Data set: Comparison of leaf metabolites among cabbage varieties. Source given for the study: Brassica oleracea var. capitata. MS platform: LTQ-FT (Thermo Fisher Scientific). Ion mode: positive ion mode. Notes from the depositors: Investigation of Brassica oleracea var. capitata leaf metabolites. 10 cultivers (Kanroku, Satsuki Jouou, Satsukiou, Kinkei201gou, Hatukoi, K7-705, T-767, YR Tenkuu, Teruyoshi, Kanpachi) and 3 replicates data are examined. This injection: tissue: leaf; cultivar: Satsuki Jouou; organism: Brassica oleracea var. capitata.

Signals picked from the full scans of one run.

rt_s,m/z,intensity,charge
995,294.264,1.6e4,-
995,496.053,1.2e4,-
995,372.119,1.2e4,-
995,731.176,1.0e4,-
998,963.376,4.4e4,1
998,733.154,1.4e4,-
998,355.086,1.1e4,-
998,818.396,9.1e3,-
998,657.265,7.3e3,-
1000,730.517,4.5e4,-
1000,730.851,2.9e4,-
1000,382.029,1.6e4,-
1000,810.453,7.8e3,-
1000,609.235,7.0e3,-
1000,963.318,5.9e3,-
1002,540.604,1.0e4,-
1002,223.583,7.5e3,-
1006,810.874,3.5e4,1
1006,810.899,3.4e4,-
1006,377.046,1.0e4,-
1006,810.954,6.4e3,-
1008,469.353,4.4e4,-
1008,610.274,1.6e4,1
1008,198.185,1.3e4,-
1008,391.284,1.1e4,-
1008,1125.684,1.0e4,-
1011,1121.729,1.2e4,-
1011,1102.620,7.7e3,-
1011,819.415,7.2e3,-
1011,834.908,6.3e3,-
1013,611.287,3.9e4,1
1013,1146.752,2.1e4,-
1013,1119.655,8.1e3,-
1013,199.029,7.4e3,-
1015,641.270,1.1e4,-
1015,142.097,6.2e3,-
1017,607.264,7.8e3,-
1019,470.356,1.6e4,-
1019,324.206,1.2e4,-
1019,267.236,8.2e3,-
